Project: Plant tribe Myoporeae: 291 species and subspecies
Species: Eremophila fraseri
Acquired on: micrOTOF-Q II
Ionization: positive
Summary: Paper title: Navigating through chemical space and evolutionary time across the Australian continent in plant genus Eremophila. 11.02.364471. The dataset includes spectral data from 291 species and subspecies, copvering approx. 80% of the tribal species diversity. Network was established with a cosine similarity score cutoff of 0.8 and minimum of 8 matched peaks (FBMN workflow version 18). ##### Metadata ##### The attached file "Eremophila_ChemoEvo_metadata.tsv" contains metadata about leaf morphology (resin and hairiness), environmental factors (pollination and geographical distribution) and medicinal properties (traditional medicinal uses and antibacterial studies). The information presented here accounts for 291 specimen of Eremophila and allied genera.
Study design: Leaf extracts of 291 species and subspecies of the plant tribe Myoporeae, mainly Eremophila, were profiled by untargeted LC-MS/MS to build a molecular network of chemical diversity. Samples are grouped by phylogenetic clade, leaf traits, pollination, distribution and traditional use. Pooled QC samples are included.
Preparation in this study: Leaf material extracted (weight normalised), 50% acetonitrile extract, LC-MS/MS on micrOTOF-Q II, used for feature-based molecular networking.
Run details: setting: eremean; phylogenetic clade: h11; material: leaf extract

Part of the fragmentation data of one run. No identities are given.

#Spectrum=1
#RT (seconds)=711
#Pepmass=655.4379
81.070 63; 109.103 48; 121.101 48; 123.120 45;
135.118 61; 153.093 40; 161.131 68; 163.146 59;
173.102 42; 179.116 60; 193.118 66; 195.133 41;
213.165 46; 215.149 54; 219.135 40; 235.179 42;
245.151 78; 245.190 68; 255.215 102; 257.222 51;
263.221 47; 265.193 88; 265.236 47; 273.215 97;
274.229 50; 283.204 290; 284.206 44; 285.223 72;
301.214 999; 301.316 41; 302.217 200; 303.231 706;
304.235 71; 319.228 403; 320.235 89; 321.235 135

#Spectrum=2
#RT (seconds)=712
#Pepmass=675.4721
95.084 43; 109.103 52; 149.128 40; 207.135 59;
247.169 46; 255.216 54; 257.218 41; 263.202 42;
273.224 90; 283.206 178; 284.213 64; 285.218 72;
301.215 999; 302.221 384; 303.231 901; 304.236 222;
319.227 506; 320.227 167; 320.283 66; 321.239 155

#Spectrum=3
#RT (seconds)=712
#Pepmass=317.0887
67.054 155; 69.070 112; 79.054 213; 81.070 320;
91.054 191; 93.070 347; 95.085 417; 105.070 226;
107.084 390; 109.101 247; 119.085 455; 121.101 248;
131.084 185; 133.102 295; 135.117 393; 143.084 103;
145.027 301; 145.100 236; 147.118 185; 157.100 129;
159.116 235; 161.096 232; 161.130 146; 163.117 104;
167.033 999; 168.037 104; 171.116 160; 173.135 155;
175.112 138; 177.053 695; 185.135 133; 199.145 122;
213.162 117; 225.160 121; 255.207 139; 301.220 136

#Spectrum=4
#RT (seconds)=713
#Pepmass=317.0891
67.054 121; 69.069 94; 79.054 147; 81.071 181;
91.054 199; 93.069 365; 95.085 345; 105.070 203;
107.086 330; 109.102 172; 117.072 92; 119.086 329;
121.100 270; 123.118 109; 131.084 155; 133.100 253;
135.116 444; 145.028 275; 145.100 265; 147.117 193;
149.099 94; 157.100 115; 159.116 236; 161.094 184;
161.130 147; 167.033 999; 171.115 173; 173.134 107;
175.112 98; 177.055 536; 185.136 102; 199.147 183;
213.164 102; 225.162 89; 255.203 157; 301.212 109

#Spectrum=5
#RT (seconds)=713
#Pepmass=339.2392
69.070 136; 81.069 140; 93.069 388; 95.086 412;
97.099 146; 105.069 190; 107.085 400; 109.102 343;
111.082 141; 119.085 205; 121.100 268; 122.104 133;
123.080 211; 123.118 154; 133.102 431; 135.117 209;
145.099 168; 147.117 363; 149.131 194; 161.131 259;
163.114 175; 173.131 279; 175.149 186; 177.124 155;
199.145 130; 201.128 148; 201.162 335; 219.140 252;
219.172 156; 243.170 173; 257.222 155; 267.209 222;
285.222 539; 303.229 999; 304.231 148; 321.237 123

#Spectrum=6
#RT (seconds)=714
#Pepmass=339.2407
81.071 271; 93.069 178; 95.086 327; 97.100 145;
105.070 122; 107.087 373; 109.101 342; 111.079 163;
119.085 336; 121.100 341; 123.080 303; 123.116 155;
133.101 299; 135.115 182; 137.097 120; 145.104 241;
147.116 350; 149.132 225; 159.112 185; 161.132 254;
163.110 137; 163.149 125; 165.125 150; 173.132 278;
175.144 127; 187.148 181; 189.128 123; 201.125 241;
201.166 311; 219.137 259; 257.224 145; 267.211 278;
285.222 444; 303.229 999; 304.228 167; 321.240 181

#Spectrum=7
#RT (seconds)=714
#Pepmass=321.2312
67.053 357; 69.068 193; 81.069 554; 83.084 174;
91.055 368; 93.069 538; 95.085 999; 105.069 383;
107.086 824; 108.087 212; 109.101 790; 111.080 198;
119.084 589; 120.086 180; 121.100 613; 123.082 282;
123.120 184; 131.083 480; 133.101 643; 135.116 546;
136.122 221; 145.100 390; 147.116 604; 149.098 213;
149.135 186; 159.117 412; 161.096 254; 161.133 415;
171.115 184; 173.133 377; 175.147 226; 185.131 195;
199.149 238; 201.164 175; 267.212 189; 285.225 224

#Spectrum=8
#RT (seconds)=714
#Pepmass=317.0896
67.053 214; 69.070 192; 79.055 248; 81.070 529;
91.054 282; 93.070 586; 95.086 551; 105.069 449;
107.085 552; 109.102 517; 111.078 140; 117.069 154;
119.086 525; 121.101 397; 131.085 411; 133.102 433;
135.116 504; 145.027 279; 145.102 307; 147.116 532;
157.103 187; 159.117 287; 161.098 244; 161.130 185;
163.110 185; 167.034 999; 171.116 155; 173.132 444;
175.110 220; 177.055 718; 185.133 140; 199.147 232;
225.163 140; 255.209 162; 265.192 142; 301.216 232

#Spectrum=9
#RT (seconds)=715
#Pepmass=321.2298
67.054 357; 69.071 290; 79.053 259; 81.070 552;
93.070 616; 95.084 999; 97.100 189; 105.069 405;
107.085 842; 109.101 856; 119.085 620; 121.102 637;
123.079 324; 123.115 480; 131.086 313; 133.100 663;
135.117 705; 136.118 180; 137.095 185; 145.102 406;
147.116 691; 149.095 245; 149.130 299; 159.116 491;
161.096 239; 161.132 381; 163.110 185; 171.120 221;
173.132 482; 174.138 172; 175.148 233; 185.133 209;
199.150 190; 201.161 180; 219.139 176; 303.242 178

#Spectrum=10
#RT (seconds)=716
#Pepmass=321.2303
67.056 402; 69.070 266; 79.053 220; 81.069 839;
91.054 325; 93.070 738; 95.085 999; 105.069 500;
107.085 939; 109.064 207; 109.100 870; 111.080 192;
119.086 699; 121.100 588; 123.082 342; 123.117 280;
131.084 459; 133.101 656; 135.117 864; 145.101 466;
147.116 528; 148.117 204; 149.095 245; 149.133 247;
157.100 218; 159.117 561; 161.095 330; 161.130 474;
163.111 190; 173.133 487; 175.148 384; 185.133 183;
199.146 225; 201.157 375; 219.140 242; 303.230 197

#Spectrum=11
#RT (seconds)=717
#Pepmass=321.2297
67.053 290; 69.068 367; 79.053 201; 81.068 712;
83.083 182; 91.055 217; 93.070 701; 95.086 999;
97.064 180; 105.071 322; 107.087 847; 109.101 825;
111.079 355; 119.086 625; 121.099 679; 123.081 332;
123.116 357; 131.086 306; 133.102 729; 135.115 639;
137.093 264; 145.102 455; 147.117 729; 148.121 187;
149.132 422; 151.111 219; 159.117 357; 161.098 186;
161.132 431; 163.110 214; 171.116 199; 173.132 318;
175.146 179; 185.133 231; 219.132 187; 303.240 212

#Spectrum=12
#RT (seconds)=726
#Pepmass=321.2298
67.054 232; 69.069 320; 79.054 174; 81.070 518;
83.085 174; 91.056 167; 93.071 499; 95.087 955;
105.069 315; 107.085 738; 109.102 586; 119.085 347;
121.102 999; 123.116 442; 131.085 366; 133.101 661;
135.117 585; 137.095 435; 137.133 224; 145.102 270;
147.115 723; 149.096 322; 149.134 278; 151.113 242;
159.117 238; 161.091 187; 161.132 637; 173.132 285;
175.147 221; 177.157 193; 179.107 279; 201.169 181;
233.153 168; 257.227 233; 285.220 198; 303.231 353

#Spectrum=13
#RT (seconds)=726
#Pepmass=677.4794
257.231 46; 285.223 117; 303.230 999; 303.330 48;
304.235 165; 321.239 576; 322.246 118

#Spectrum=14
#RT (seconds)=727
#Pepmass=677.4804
167.136 42; 247.163 50; 267.205 47; 285.222 72;
303.231 999; 304.236 216; 321.243 451; 322.244 106

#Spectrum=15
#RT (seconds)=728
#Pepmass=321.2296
67.055 204; 69.069 215; 79.052 153; 81.070 636;
83.085 178; 93.070 526; 95.086 999; 105.071 264;
107.085 835; 109.064 145; 109.100 762; 110.104 147;
111.079 163; 119.085 450; 121.101 779; 123.117 355;
133.102 560; 135.116 553; 137.096 450; 145.104 319;
147.116 425; 149.095 383; 149.134 393; 151.110 339;
159.115 367; 161.134 613; 163.110 193; 173.134 148;
175.148 203; 179.105 302; 187.149 220; 201.164 171;
257.227 180; 267.210 149; 285.220 283; 303.231 477

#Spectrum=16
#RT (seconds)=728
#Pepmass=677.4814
179.106 51; 285.220 87; 303.232 999; 304.234 214;
321.240 450; 322.241 92

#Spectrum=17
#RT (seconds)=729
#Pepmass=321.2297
67.055 196; 69.069 290; 79.052 204; 81.069 590;
83.086 223; 93.070 424; 95.086 999; 105.070 264;
107.085 805; 109.100 666; 119.086 320; 121.100 877;
123.117 418; 131.084 163; 133.101 432; 135.117 589;
137.095 444; 137.134 184; 145.100 229; 147.118 416;
149.094 369; 149.132 363; 151.113 332; 159.115 248;
161.131 523; 163.110 173; 173.131 293; 175.147 201;
177.124 175; 179.106 227; 187.145 245; 201.163 197;
257.226 314; 267.207 172; 285.221 210; 303.229 478

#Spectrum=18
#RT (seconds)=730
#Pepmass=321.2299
67.053 198; 69.071 234; 81.069 602; 91.054 152;
93.070 466; 95.085 999; 97.101 152; 105.070 332;
107.085 611; 109.101 453; 119.084 381; 121.101 794;
123.081 189; 123.118 344; 133.101 439; 135.117 531;
137.094 419; 145.102 359; 147.116 410; 149.096 380;
149.130 366; 151.113 302; 159.117 293; 161.130 644;
162.132 139; 163.109 203; 165.128 220; 173.131 231;
177.158 146; 179.106 166; 187.145 188; 201.163 237;
225.162 141; 257.225 178; 285.219 368; 303.232 428

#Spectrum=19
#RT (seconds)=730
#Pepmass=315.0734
272.063 223; 300.063 999; 301.061 138

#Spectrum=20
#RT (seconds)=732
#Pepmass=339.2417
81.069 258; 95.086 276; 105.068 170; 107.087 207;
109.100 426; 111.080 214; 119.083 195; 121.099 363;
123.081 193; 123.113 224; 133.101 235; 135.116 243;
137.095 119; 137.131 106; 145.103 142; 147.115 318;
149.131 208; 151.111 109; 159.117 178; 161.131 212;
163.143 131; 165.128 143; 173.131 215; 175.148 171;
177.126 142; 201.129 125; 201.168 204; 219.137 218;
243.174 120; 257.233 223; 267.211 268; 275.237 126;
285.219 510; 286.224 132; 303.230 999; 304.244 160

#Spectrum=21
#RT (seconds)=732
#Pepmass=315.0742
117.086 73; 147.117 71; 149.129 79; 183.141 92;
272.065 103; 281.174 69; 300.059 999; 301.062 207;
301.129 73

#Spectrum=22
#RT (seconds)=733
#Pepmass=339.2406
81.070 282; 93.069 245; 95.086 331; 97.098 126;
105.069 176; 107.086 259; 109.101 403; 111.081 254;
119.084 198; 121.101 276; 123.079 215; 123.115 200;
133.100 316; 135.117 209; 137.096 133; 139.110 135;
145.101 194; 147.116 513; 149.131 137; 151.110 189;
159.115 167; 161.132 279; 163.112 123; 173.133 261;
187.147 196; 201.128 245; 201.162 282; 219.138 222;
225.165 126; 227.177 123; 257.227 172; 267.211 216;
275.238 172; 285.226 389; 303.231 999; 304.234 179

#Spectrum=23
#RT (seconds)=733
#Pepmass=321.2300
69.068 245; 81.070 673; 83.085 249; 93.070 664;
95.086 999; 105.068 410; 107.085 626; 109.066 227;
109.100 799; 111.082 253; 119.086 402; 121.100 393;
123.080 357; 123.115 383; 133.100 619; 135.116 398;
137.097 269; 137.132 218; 145.101 327; 147.120 466;
149.095 259; 149.130 424; 151.114 220; 159.119 293;
161.132 302; 163.109 196; 163.149 203; 173.134 218;
175.145 261; 187.137 219; 201.164 386; 211.145 211;
257.221 202; 267.218 235; 285.218 284; 303.233 487

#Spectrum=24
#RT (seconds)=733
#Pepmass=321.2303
67.053 240; 69.069 472; 81.070 629; 93.071 572;
95.085 999; 97.064 260; 97.099 205; 105.070 341;
107.085 591; 109.100 706; 111.081 412; 119.087 425;
121.101 823; 123.079 283; 123.116 310; 131.087 209;
133.100 744; 135.116 486; 137.094 266; 145.100 369;
147.117 788; 149.096 315; 149.132 287; 151.113 396;
159.117 335; 161.133 494; 173.134 430; 187.151 196;
201.122 240; 201.163 440; 219.139 212; 257.223 336;
267.209 240; 275.235 240; 285.223 324; 303.232 610

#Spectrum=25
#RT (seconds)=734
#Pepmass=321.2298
79.055 344; 81.070 556; 93.072 534; 95.086 999;
105.069 564; 107.086 719; 109.102 716; 111.079 541;
119.085 533; 121.101 848; 123.082 396; 123.116 785;
131.085 470; 133.104 541; 135.115 690; 137.096 426;
145.102 292; 147.117 674; 149.095 291; 149.130 376;
151.113 333; 159.116 278; 161.096 241; 161.130 674;
163.109 285; 173.133 373; 175.149 275; 187.151 325;
201.126 322; 201.164 452; 219.135 248; 257.225 235;
267.211 240; 275.233 256; 285.220 225; 303.232 585

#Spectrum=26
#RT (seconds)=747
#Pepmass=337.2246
67.054 119; 81.070 277; 93.073 107; 95.085 498;
99.078 116; 105.067 110; 107.086 204; 109.101 999;
113.093 247; 121.101 239; 123.117 341; 125.095 85;
133.101 135; 135.117 206; 137.135 111; 141.095 89;
145.098 85; 147.117 277; 149.129 109; 151.111 124;
151.148 135; 155.108 173; 159.112 105; 161.125 116;
163.149 141; 171.118 92; 175.107 158; 175.169 89;
177.164 225; 189.125 104; 191.138 177; 203.137 118;
217.157 126; 233.158 109; 301.214 95; 319.227 154

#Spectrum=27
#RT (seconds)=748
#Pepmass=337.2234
67.053 143; 81.070 233; 83.087 102; 93.071 157;
95.086 344; 99.081 105; 105.069 151; 107.085 246;
109.101 999; 113.097 113; 117.071 131; 121.103 194;
123.115 366; 131.085 120; 133.102 121; 135.117 227;
141.089 112; 147.116 165; 148.127 104; 155.107 168;
159.120 90; 161.121 108; 163.150 124; 173.134 90;
175.110 108; 175.144 120; 177.163 210; 189.128 124;
191.138 200; 203.149 92; 205.163 88; 231.139 89;
259.203 131; 277.212 101; 301.218 106; 319.242 121

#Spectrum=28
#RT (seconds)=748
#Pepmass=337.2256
67.055 118; 79.054 136; 81.072 225; 83.085 111;
93.070 187; 95.084 487; 99.080 177; 107.084 236;
109.062 123; 109.101 999; 113.098 142; 119.085 198;
121.100 400; 123.115 512; 135.116 193; 137.132 224;
147.116 214; 149.109 118; 153.089 139; 155.105 293;
159.114 101; 161.131 147; 165.123 107; 169.124 138;
171.116 121; 173.139 153; 175.111 171; 175.141 123;
187.151 128; 191.142 185; 203.146 132; 233.157 112;
259.204 100; 301.216 142; 303.228 163; 319.225 217

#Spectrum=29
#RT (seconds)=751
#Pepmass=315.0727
211.140 54; 299.047 66; 300.062 999; 300.190 46;
301.064 157; 301.168 48

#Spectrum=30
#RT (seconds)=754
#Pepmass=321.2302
67.054 215; 69.071 336; 81.070 645; 83.084 304;
93.070 467; 95.086 613; 97.100 266; 105.070 388;
107.085 658; 109.064 224; 109.101 999; 111.080 433;
119.086 344; 121.101 488; 123.081 446; 123.116 334;
131.084 337; 133.102 604; 135.116 425; 137.096 230;
145.098 281; 147.115 697; 149.134 226; 151.113 217;
159.116 291; 161.131 289; 163.113 204; 163.146 225;
173.134 360; 175.144 324; 201.128 225; 201.163 388;
211.140 203; 257.229 280; 285.220 222; 303.227 284

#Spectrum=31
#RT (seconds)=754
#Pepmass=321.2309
69.069 499; 81.069 628; 83.084 268; 93.070 676;
95.085 867; 97.099 284; 105.070 302; 107.086 873;
109.066 250; 109.102 999; 111.081 456; 119.086 338;
121.102 619; 123.081 490; 123.117 589; 131.084 307;
133.102 678; 135.118 424; 145.099 501; 147.117 712;
149.097 205; 149.133 351; 151.112 304; 159.116 493;
161.132 477; 163.111 276; 165.123 244; 173.133 463;
175.147 406; 201.126 288; 201.163 310; 219.139 226;
257.221 255; 285.221 350; 303.231 491; 304.233 219

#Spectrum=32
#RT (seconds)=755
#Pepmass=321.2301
67.053 311; 69.071 420; 81.070 525; 83.084 310;
93.069 363; 95.086 999; 97.066 232; 97.099 287;
105.070 320; 107.085 679; 109.101 960; 111.081 318;
119.084 507; 121.100 578; 123.080 536; 123.116 416;
131.084 250; 133.102 872; 135.119 642; 137.094 227;
145.100 307; 147.116 821; 149.097 342; 149.133 336;
159.115 565; 161.131 478; 173.131 482; 175.147 266;
177.126 213; 187.149 282; 201.161 356; 219.138 249;
219.176 230; 267.208 286; 285.224 346; 303.229 476

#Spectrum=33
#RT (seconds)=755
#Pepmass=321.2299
67.054 276; 69.069 197; 81.070 728; 83.085 194;
93.071 464; 95.086 846; 97.067 190; 97.102 212;
105.070 522; 107.086 682; 109.102 999; 111.082 468;
119.085 636; 121.101 721; 123.079 565; 123.118 489;
131.085 213; 133.103 558; 135.115 508; 137.096 233;
145.100 430; 147.116 744; 149.129 327; 151.110 202;
159.114 347; 161.130 283; 165.126 197; 173.134 321;
175.147 326; 201.127 196; 201.168 366; 219.136 268;
267.209 245; 275.238 233; 285.219 307; 303.227 457

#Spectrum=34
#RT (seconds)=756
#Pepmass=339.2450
81.070 229; 93.067 180; 95.085 211; 105.070 171;
107.086 231; 109.101 393; 111.080 176; 119.084 219;
121.101 176; 123.080 159; 123.115 302; 133.101 373;
134.103 113; 135.116 297; 145.101 220; 147.114 325;
149.093 170; 149.130 212; 159.116 208; 163.114 127;
165.122 239; 173.133 213; 175.148 124; 187.146 118;
189.160 128; 201.126 245; 201.161 321; 213.163 123;
219.139 239; 229.160 133; 257.231 163; 267.208 157;
275.227 151; 285.220 437; 303.229 999; 304.237 199

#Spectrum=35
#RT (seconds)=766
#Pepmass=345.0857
117.065 54; 287.069 88; 315.037 63; 329.067 74;
330.073 999; 331.078 201

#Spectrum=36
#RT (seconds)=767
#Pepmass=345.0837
315.043 53; 329.068 55; 330.073 999; 331.076 130;
332.067 68

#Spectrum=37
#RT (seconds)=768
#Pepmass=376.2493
143.087 222; 173.131 226; 209.131 326; 292.195 591;
293.191 999; 302.187 769; 303.177 265

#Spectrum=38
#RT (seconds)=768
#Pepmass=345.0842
315.048 77; 330.073 999; 331.072 205; 331.120 76;
332.079 115

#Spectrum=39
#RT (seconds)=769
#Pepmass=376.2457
208.160 161; 209.132 775; 218.131 170; 219.122 190;
275.185 229; 292.206 888; 293.193 866; 302.183 999;
303.189 473; 304.191 159; 358.248 187

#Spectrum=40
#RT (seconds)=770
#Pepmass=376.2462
125.071 64; 208.140 52; 209.129 289; 210.121 90;
218.127 78; 275.185 97; 292.201 619; 293.191 490;
294.190 54; 302.185 999; 302.303 42; 303.194 149;
358.246 150; 359.251 50
